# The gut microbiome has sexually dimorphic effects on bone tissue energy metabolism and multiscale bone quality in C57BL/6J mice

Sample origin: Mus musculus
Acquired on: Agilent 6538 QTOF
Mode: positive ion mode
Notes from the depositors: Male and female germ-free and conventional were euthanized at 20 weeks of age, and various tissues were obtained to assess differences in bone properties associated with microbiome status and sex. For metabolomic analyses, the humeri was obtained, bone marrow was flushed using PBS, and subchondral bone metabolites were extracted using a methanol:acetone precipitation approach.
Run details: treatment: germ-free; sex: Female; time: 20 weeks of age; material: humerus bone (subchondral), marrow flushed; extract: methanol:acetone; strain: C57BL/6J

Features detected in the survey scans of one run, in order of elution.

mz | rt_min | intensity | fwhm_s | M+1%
893.463 | 5.36 | 6.6e3 | 8 | 47
447.761 | 5.36 | 4.8e3 | 5 | -
814.546 | 5.36 | 4.6e3 | 10 | 50
199.985 | 5.36 | 4.2e3 | 29 | -
872.528 | 5.36 | 4.2e3 | 8 | -
900.564 | 5.36 | 3.7e3 | 8 | -
254.821 | 5.41 | 2.4e3 | 5 | -
182.052 | 5.45 | 3.0e3 | 7 | -
177.019 | 5.48 | 5.9e3 | 33 | -
124.485 | 5.48 | 2.3e3 | 12 | -
124.462 | 5.48 | 2.2e3 | 14 | -
166.079 | 5.50 | 4.5e3 | 10 | -
124.315 | 5.50 | 3.1e3 | 11 | -
475.321 | 5.52 | 3.8e3 | 8 | -
486.287 | 5.52 | 3.3e3 | 8 | -
530.319 | 5.57 | 5.0e3 | 12 | -
488.306 | 5.57 | 4.0e3 | 10 | -
483.790 | 5.59 | 6.5e3 | 8 | -
469.772 | 5.59 | 5.5e3 | 5 | -
937.487 | 5.59 | 3.8e3 | 5 | -
124.322 | 5.59 | 3.4e3 | 27 | -
564.242 | 5.59 | 3.4e3 | 11 | -
529.302 | 5.61 | 3.7e3 | 10 | -
361.269 | 5.61 | 3.5e3 | 10 | -
628.206 | 5.61 | 3.0e3 | 8 | -
124.342 | 5.63 | 3.8e3 | 7 | -
256.818 | 5.63 | 3.6e3 | 48 | -
482.253 | 5.63 | 3.5e3 | 11 | -
112.050 | 5.63 | 2.5e3 | 10 | -
124.516 | 5.63 | 2.0e3 | 12 | -
341.299 | 5.66 | 4.9e3 | 12 | -
500.267 | 5.68 | 4.3e3 | 8 | -
124.299 | 5.70 | 4.0e3 | 14 | -
479.287 | 5.70 | 3.4e3 | 7 | -
933.531 | 5.73 | 3.6e3 | 12 | -
932.469 | 5.73 | 3.2e3 | 7 | -
976.438 | 5.73 | 2.3e3 | 8 | -
137.962 | 5.75 | 4.5e3 | 59 | -
931.516 | 5.75 | 4.4e3 | 11 | 68
887.556 | 5.75 | 4.2e3 | 10 | -
124.330 | 5.75 | 3.6e3 | 16 | -
493.105 | 5.77 | 6.8e3 | 16 | -
124.280 | 5.77 | 4.2e3 | 12 | -
124.210 | 5.79 | 5.3e3 | 15 | -
491.786 | 5.82 | 7.8e3 | 7 | -
615.078 | 5.82 | 3.7e3 | 8 | -
509.072 | 5.82 | 3.1e3 | 11 | -
965.538 | 5.84 | 6.6e3 | 7 | -
611.039 | 5.84 | 6.2e3 | 16 | -
124.183 | 5.86 | 7.5e3 | 18 | -
124.237 | 5.86 | 5.1e3 | 31 | -
597.226 | 5.86 | 4.7e3 | 16 | -
135.923 | 5.86 | 4.6e3 | 38 | -
555.076 | 5.86 | 4.3e3 | 14 | -
565.035 | 5.86 | 4.2e3 | 11 | -
120.907 | 5.86 | 3.2e3 | 19 | -
613.035 | 5.88 | 4.4e3 | 12 | -
124.287 | 5.88 | 4.3e3 | 30 | -
580.097 | 5.91 | 5.0e3 | 15 | -
593.094 | 5.91 | 3.6e3 | 11 | -
507.081 | 5.93 | 6.3e3 | 8 | -
574.240 | 5.93 | 5.3e3 | 18 | -
913.513 | 6.02 | 6.4e3 | 7 | -
888.504 | 6.02 | 5.6e3 | 7 | -
159.073 | 6.13 | 6.9e3 | 34 | -
730.529 | 6.16 | 6.6e3 | 5 | -
838.502 | 6.16 | 5.6e3 | 7 | -
766.560 | 6.16 | 4.6e3 | 8 | -
812.543 | 6.18 | 7.7e3 | 5 | -
139.100 | 6.18 | 7.0e3 | 33 | -
395.215 | 6.18 | 6.6e3 | 5 | -
111.943 | 6.20 | 6.7e3 | 10 | -
113.068 | 6.25 | 7.0e3 | 34 | -
142.945 | 6.27 | 3.8e3 | 40 | -
592.256 | 6.27 | 3.6e3 | 14 | -
123.154 | 6.27 | 2.5e3 | 22 | -
535.811 | 6.29 | 7.8e3 | 7 | -
220.064 | 6.29 | 7.3e3 | 29 | -
212.140 | 6.29 | 4.4e3 | 84 | -
909.532 | 6.29 | 2.9e3 | 18 | -
790.547 | 6.32 | 2.6e3 | 8 | -
427.292 | 6.34 | 7.2e3 | 5 | -
167.152 | 6.34 | 4.3e3 | 37 | -
548.288 | 6.34 | 4.2e3 | 19 | -
856.573 | 6.34 | 3.0e3 | 15 | -
256.818 | 6.34 | 2.6e3 | 8 | -
117.957 | 6.38 | 2.6e3 | 11 | -
124.346 | 6.38 | 1.9e3 | 12 | -
124.427 | 6.38 | 1.8e3 | 7 | -
113.939 | 6.41 | 4.7e3 | 15 | -
107.965 | 6.43 | 5.8e3 | 42 | -
124.291 | 6.43 | 2.9e3 | 14 | -
132.075 | 6.43 | 2.5e3 | 7 | -
120.078 | 6.43 | 2.3e3 | 8 | -
623.308 | 6.45 | 4.0e3 | 23 | -
226.152 | 6.45 | 2.4e3 | 14 | -
139.104 | 6.47 | 5.5e3 | 41 | -
101.972 | 6.47 | 4.2e3 | 15 | -
643.279 | 6.47 | 3.4e3 | 14 | -
101.114 | 6.47 | 2.7e3 | 14 | -
115.975 | 6.47 | 2.5e3 | 10 | -
568.289 | 6.50 | 6.4e3 | 5 | -
217.103 | 6.50 | 4.6e3 | 26 | -
557.825 | 6.52 | 7.1e3 | 7 | 61
210.013 | 6.54 | 7.7e3 | 23 | -
102.053 | 6.54 | 5.9e3 | 22 | -
124.202 | 6.54 | 2.9e3 | 14 | -
141.933 | 6.54 | 2.6e3 | 15 | -
399.847 | 6.57 | 5.1e3 | 5 | -
195.929 | 6.57 | 3.6e3 | 22 | -
823.654 | 6.59 | 4.6e3 | 7 | -
120.907 | 6.63 | 5.8e3 | 84 | -
371.313 | 6.63 | 4.9e3 | 7 | -
149.021 | 6.63 | 4.7e3 | 25 | -
124.183 | 6.63 | 3.0e3 | 10 | -
394.261 | 6.68 | 6.8e3 | 5 | -
579.838 | 6.70 | 7.2e3 | 7 | -
363.772 | 6.70 | 5.6e3 | 5 | -
701.551 | 6.70 | 5.4e3 | 7 | -
399.756 | 6.72 | 3.8e3 | 5 | -
198.121 | 6.72 | 2.6e3 | 16 | -
137.962 | 6.75 | 6.6e3 | 187 | -
101.972 | 6.77 | 4.2e3 | 14 | -
276.094 | 6.77 | 3.5e3 | 8 | -
123.154 | 6.77 | 2.1e3 | 8 | -
113.935 | 6.84 | 4.5e3 | 31 | -
195.924 | 6.84 | 3.3e3 | 11 | -
126.997 | 6.86 | 6.4e3 | 37 | -
296.157 | 6.86 | 4.1e3 | 7 | -
675.290 | 6.86 | 3.3e3 | 7 | -
104.954 | 6.86 | 2.7e3 | 11 | -
217.103 | 6.88 | 5.0e3 | 8 | -
193.923 | 6.88 | 3.3e3 | 12 | -
311.628 | 6.91 | 7.1e3 | 8 | -
312.630 | 6.91 | 4.8e3 | 8 | -
658.299 | 6.91 | 4.0e3 | 10 | -
303.643 | 6.93 | 7.3e3 | 7 | -
601.850 | 6.93 | 4.9e3 | 5 | -
622.249 | 6.93 | 4.9e3 | 8 | -
124.998 | 6.93 | 3.9e3 | 14 | -
203.145 | 6.95 | 4.0e3 | 25 | -
280.073 | 7.00 | 7.2e3 | 14 | -
1041.669 | 7.00 | 5.7e3 | 5 | -
596.257 | 7.02 | 7.8e3 | 7 | -
148.529 | 7.02 | 7.6e3 | 8 | -
459.241 | 7.02 | 6.8e3 | 7 | -
316.021 | 7.02 | 6.7e3 | 10 | -
603.292 | 7.02 | 5.6e3 | 7 | -
237.987 | 7.02 | 5.3e3 | 10 | -
586.228 | 7.02 | 5.2e3 | 5 | -
128.960 | 7.02 | 4.9e3 | 108 | -
102.940 | 7.02 | 4.6e3 | 69 | -
478.320 | 7.04 | 5.8e3 | 7 | -
111.513 | 7.04 | 5.7e3 | 5 | -
120.952 | 7.04 | 4.5e3 | 29 | -
516.301 | 7.06 | 6.5e3 | 5 | -
193.928 | 7.11 | 5.0e3 | 18 | -
273.661 | 7.13 | 4.7e3 | 8 | -
623.864 | 7.13 | 3.9e3 | 7 | -
195.924 | 7.13 | 3.0e3 | 11 | -
425.224 | 7.13 | 3.0e3 | 8 | -
123.154 | 7.13 | 2.1e3 | 207 | -
506.353 | 7.16 | 4.4e3 | 5 | -
117.957 | 7.16 | 2.6e3 | 37 | -
124.202 | 7.16 | 2.0e3 | 16 | -
124.210 | 7.16 | 1.9e3 | 8 | -
217.103 | 7.18 | 4.7e3 | 19 | -
134.093 | 7.18 | 3.7e3 | 74 | -
166.128 | 7.20 | 4.6e3 | 30 | -
162.123 | 7.20 | 2.9e3 | 72 | -
125.964 | 7.20 | 1.9e3 | 8 | -
118.907 | 7.25 | 7.6e3 | 40 | -
214.136 | 7.25 | 4.3e3 | 112 | -
116.069 | 7.25 | 3.5e3 | 27 | -
122.903 | 7.25 | 2.7e3 | 18 | -
102.053 | 7.25 | 2.0e3 | 11 | -
104.951 | 7.27 | 3.0e3 | 16 | -
257.242 | 7.27 | 1.7e3 | 11 | -
114.955 | 7.29 | 7.7e3 | 155 | -
139.117 | 7.29 | 3.2e3 | 42 | -
113.939 | 7.31 | 4.4e3 | 22 | -
439.900 | 7.34 | 3.8e3 | 7 | 80
220.100 | 7.36 | 4.7e3 | 27 | -
116.947 | 7.36 | 2.8e3 | 42 | -
198.121 | 7.36 | 2.4e3 | 35 | -
288.918 | 7.36 | 2.0e3 | 22 | -
295.188 | 7.36 | 1.8e3 | 14 | -
124.241 | 7.36 | 1.7e3 | 14 | -
124.334 | 7.36 | 1.2e3 | 11 | -
193.923 | 7.38 | 3.9e3 | 10 | -
100.932 | 7.38 | 2.3e3 | 12 | -
104.954 | 7.41 | 2.9e3 | 71 | -
133.964 | 7.41 | 2.7e3 | 33 | -
195.924 | 7.41 | 2.2e3 | 14 | -
136.057 | 7.41 | 1.8e3 | 14 | -
139.104 | 7.43 | 3.9e3 | 16 | -
124.160 | 7.43 | 2.9e3 | 8 | -
126.089 | 7.43 | 2.8e3 | 25 | -
110.974 | 7.43 | 2.0e3 | 20 | -
272.873 | 7.43 | 1.9e3 | 20 | -
139.984 | 7.43 | 1.7e3 | 11 | -
130.998 | 7.45 | 1.7e3 | 14 | -
147.087 | 7.47 | 6.5e3 | 287 | -
121.086 | 7.47 | 2.5e3 | 60 | -
232.886 | 7.47 | 2.3e3 | 46 | -
305.148 | 7.47 | 2.0e3 | 11 | -
220.860 | 7.50 | 3.2e3 | 18 | -
123.007 | 7.50 | 2.6e3 | 233 | -
130.155 | 7.50 | 2.2e3 | 29 | -
670.365 | 7.52 | 5.6e3 | 5 | -
217.103 | 7.52 | 4.3e3 | 14 | -
282.902 | 7.52 | 2.4e3 | 20 | -
292.869 | 7.52 | 2.1e3 | 16 | -
120.078 | 7.52 | 2.0e3 | 19 | -
154.899 | 7.52 | 2.0e3 | 20 | -
110.941 | 7.54 | 4.9e3 | 159 | -
454.572 | 7.54 | 3.1e3 | 7 | -
201.883 | 7.54 | 2.1e3 | 27 | -
174.874 | 7.56 | 6.2e3 | 172 | -
162.939 | 7.56 | 1.7e3 | 26 | -
143.995 | 7.59 | 5.7e3 | 52 | -
193.923 | 7.59 | 4.3e3 | 15 | -
140.915 | 7.59 | 3.8e3 | 46 | -
101.990 | 7.61 | 2.3e3 | 846 | -
177.955 | 7.61 | 2.3e3 | 38 | -
114.914 | 7.63 | 7.0e3 | 84 | -
162.916 | 7.63 | 4.9e3 | 44 | -
318.871 | 7.63 | 2.4e3 | 29 | -
122.911 | 7.63 | 1.8e3 | 8 | -
220.880 | 7.65 | 5.8e3 | 125 | -
231.905 | 7.65 | 4.5e3 | 119 | -
236.851 | 7.65 | 3.2e3 | 180 | -
248.893 | 7.65 | 1.9e3 | 64 | -
136.976 | 7.65 | 1.4e3 | 5 | -
256.902 | 7.68 | 2.6e3 | 79 | -
144.923 | 7.68 | 2.4e3 | 25 | -
234.902 | 7.68 | 2.2e3 | 54 | -
324.886 | 7.68 | 1.5e3 | 15 | -
144.990 | 7.68 | 1.5e3 | 12 | -
124.276 | 7.68 | 1.4e3 | 8 | -
166.133 | 7.70 | 2.8e3 | 8 | -
191.072 | 7.70 | 2.1e3 | 48 | -
193.928 | 7.72 | 4.5e3 | 40 | -
217.097 | 7.72 | 4.2e3 | 11 | -
469.252 | 7.72 | 4.1e3 | 5 | -
692.882 | 7.72 | 2.7e3 | 5 | -
125.984 | 7.75 | 4.4e3 | 87 | -
295.147 | 7.75 | 1.9e3 | 19 | -
115.960 | 7.77 | 6.3e3 | 142 | -
166.128 | 7.77 | 3.2e3 | 29 | -
194.879 | 7.77 | 2.0e3 | 53 | -
125.964 | 7.77 | 2.0e3 | 23 | -
149.935 | 7.77 | 1.9e3 | 16 | -
124.237 | 7.77 | 1.4e3 | 10 | -
113.939 | 7.79 | 4.4e3 | 12 | -
205.905 | 7.79 | 3.1e3 | 127 | -
184.878 | 7.79 | 1.9e3 | 15 | -
178.884 | 7.81 | 4.1e3 | 46 | -
124.222 | 7.81 | 1.5e3 | 10 | -
124.986 | 7.84 | 2.9e3 | 23 | -
116.106 | 7.84 | 2.7e3 | 14 | -
272.827 | 7.84 | 1.6e3 | 11 | -
109.073 | 7.86 | 4.6e3 | 59 | -
241.125 | 7.86 | 3.3e3 | 50 | -
130.155 | 7.86 | 1.7e3 | 8 | -
124.326 | 7.86 | 1.3e3 | 20 | -
204.884 | 7.88 | 6.0e3 | 76 | -
338.919 | 7.90 | 3.3e3 | 27 | -
126.089 | 7.90 | 1.9e3 | 14 | -
130.998 | 7.90 | 1.7e3 | 34 | -
124.264 | 7.90 | 1.5e3 | 8 | -
147.108 | 7.93 | 4.9e3 | 45 | -
336.969 | 7.93 | 3.3e3 | 27 | -
208.986 | 7.93 | 3.2e3 | 25 | -
280.020 | 7.93 | 2.5e3 | 27 | -
220.984 | 7.93 | 2.4e3 | 23 | -
439.039 | 7.93 | 2.3e3 | 12 | -
127.005 | 7.93 | 2.2e3 | 26 | -
467.039 | 7.93 | 2.2e3 | 16 | -
116.947 | 7.93 | 2.0e3 | 10 | -
339.938 | 7.93 | 1.8e3 | 20 | -
161.977 | 7.93 | 1.6e3 | 16 | -
130.084 | 7.95 | 6.3e3 | 52 | -
254.965 | 7.95 | 4.9e3 | 22 | -
322.946 | 7.95 | 3.9e3 | 30 | -
176.889 | 7.95 | 2.1e3 | 29 | -
110.974 | 7.95 | 1.8e3 | 11 | -
192.864 | 7.97 | 4.3e3 | 10 | -
136.906 | 7.97 | 4.1e3 | 25 | -
100.928 | 7.97 | 2.8e3 | 60 | -
170.087 | 7.97 | 2.4e3 | 27 | -
156.074 | 8.00 | 5.5e3 | 67 | -
193.923 | 8.00 | 4.1e3 | 15 | -
139.121 | 8.00 | 2.3e3 | 12 | -
306.980 | 8.00 | 1.8e3 | 16 | -
111.073 | 8.04 | 2.4e3 | 40 | -
120.078 | 8.04 | 2.1e3 | 19 | -
141.953 | 8.06 | 5.9e3 | 195 | -
124.163 | 8.06 | 2.6e3 | 8 | -
124.229 | 8.06 | 1.6e3 | 14 | -
120.964 | 8.09 | 6.0e3 | 166 | -
139.104 | 8.09 | 3.6e3 | 40 | -
110.970 | 8.09 | 1.8e3 | 5 | -
115.956 | 8.11 | 5.1e3 | 18 | -
102.940 | 8.11 | 3.9e3 | 19 | -
139.117 | 8.11 | 3.0e3 | 16 | -
246.857 | 8.11 | 2.1e3 | 67 | -
160.947 | 8.11 | 1.9e3 | 10 | -
111.965 | 8.11 | 1.8e3 | 19 | -
334.841 | 8.11 | 1.6e3 | 11 | -
124.245 | 8.13 | 1.3e3 | 12 | -
318.871 | 8.15 | 2.1e3 | 40 | -
124.210 | 8.15 | 1.4e3 | 16 | -
124.268 | 8.15 | 1.2e3 | 10 | -
110.974 | 8.18 | 1.9e3 | 26 | -
305.154 | 8.18 | 1.9e3 | 8 | -
272.867 | 8.18 | 1.5e3 | 12 | -
285.000 | 8.18 | 1.3e3 | 11 | -
113.935 | 8.20 | 3.7e3 | 44 | -
113.939 | 8.22 | 3.7e3 | 15 | -
201.883 | 8.22 | 2.2e3 | 80 | -
125.960 | 8.22 | 1.8e3 | 18 | -
144.923 | 8.22 | 1.8e3 | 15 | -
195.929 | 8.22 | 1.6e3 | 15 | -
100.928 | 8.27 | 2.7e3 | 76 | -
141.933 | 8.27 | 2.4e3 | 44 | -
126.961 | 8.29 | 6.6e3 | 108 | -
142.974 | 8.29 | 5.6e3 | 306 | -
140.915 | 8.29 | 2.9e3 | 27 | -
295.188 | 8.29 | 2.3e3 | 16 | -
118.964 | 8.29 | 2.0e3 | 207 | -
122.911 | 8.29 | 1.8e3 | 14 | -
116.102 | 8.31 | 1.9e3 | 10 | -
288.918 | 8.31 | 1.8e3 | 18 | -
121.086 | 8.36 | 2.7e3 | 16 | -
197.886 | 8.36 | 1.9e3 | 16 | -
193.923 | 8.38 | 4.8e3 | 11 | -
282.856 | 8.38 | 2.1e3 | 37 | -
177.955 | 8.40 | 2.4e3 | 45 | -
139.117 | 8.40 | 2.3e3 | 31 | -
100.939 | 8.40 | 1.9e3 | 12 | -
413.261 | 8.40 | 1.6e3 | 30 | -
152.901 | 8.43 | 6.3e3 | 169 | -
143.995 | 8.45 | 5.1e3 | 204 | -
124.163 | 8.45 | 2.4e3 | 11 | -
126.089 | 8.45 | 1.8e3 | 52 | -
102.937 | 8.49 | 3.0e3 | 25 | -
190.846 | 8.49 | 2.1e3 | 26 | -
134.891 | 8.52 | 6.7e3 | 212 | -
149.935 | 8.52 | 1.6e3 | 15 | -
175.915 | 8.56 | 5.6e3 | 210 | -
285.000 | 8.56 | 3.6e3 | 37 | -
291.015 | 8.56 | 1.9e3 | 33 | -
305.154 | 8.56 | 1.9e3 | 5 | -
241.125 | 8.56 | 1.9e3 | 19 | -
215.119 | 8.56 | 1.9e3 | 33 | -
104.954 | 8.56 | 1.6e3 | 11 | -
232.886 | 8.56 | 1.4e3 | 25 | -
124.222 | 8.56 | 1.3e3 | 15 | -
542.627 | 8.59 | 3.1e3 | 5 | -
140.919 | 8.59 | 2.6e3 | 35 | -
125.960 | 8.61 | 2.1e3 | 16 | -
226.152 | 8.61 | 2.0e3 | 15 | -
160.947 | 8.61 | 1.4e3 | 14 | -
124.191 | 8.61 | 1.4e3 | 14 | -
220.854 | 8.63 | 2.6e3 | 16 | -
1221.974 | 8.63 | 1.6e3 | 97 | -
102.940 | 8.65 | 2.9e3 | 10 | -
126.997 | 8.65 | 1.7e3 | 35 | -
217.103 | 8.68 | 4.5e3 | 63 | -
104.951 | 8.68 | 1.8e3 | 12 | -
262.918 | 8.68 | 1.6e3 | 7 | -
193.923 | 8.70 | 4.7e3 | 20 | -
195.924 | 8.70 | 1.8e3 | 15 | -
194.879 | 8.72 | 1.4e3 | 10 | -
122.141 | 8.72 | 1.4e3 | 31 | -
115.975 | 8.74 | 6.1e3 | 187 | -
121.086 | 8.74 | 1.6e3 | 31 | -
557.636 | 8.77 | 2.6e3 | 7 | -
112.976 | 8.77 | 1.8e3 | 20 | -
112.987 | 8.77 | 1.7e3 | 37 | -
272.850 | 8.77 | 1.5e3 | 11 | -
124.202 | 8.77 | 1.3e3 | 15 | -
124.241 | 8.77 | 1.3e3 | 11 | -
107.947 | 8.79 | 6.7e3 | 199 | -
266.988 | 8.79 | 2.7e3 | 69 | -
288.918 | 8.79 | 2.0e3 | 90 | -
124.229 | 8.79 | 1.4e3 | 20 | -
300.971 | 8.81 | 2.2e3 | 45 | -
305.154 | 8.81 | 1.8e3 | 10 | -
110.970 | 8.84 | 1.9e3 | 19 | -
175.118 | 8.84 | 1.9e3 | 31 | -
198.125 | 8.84 | 1.4e3 | 15 | -
111.940 | 8.86 | 5.2e3 | 33 | -
139.104 | 8.86 | 2.7e3 | 12 | -
133.964 | 8.86 | 1.4e3 | 11 | -
147.108 | 8.88 | 1.7e3 | 8 | -
124.218 | 8.88 | 1.2e3 | 12 | -
124.175 | 8.90 | 1.6e3 | 54 | -
132.899 | 8.90 | 1.5e3 | 5 | -
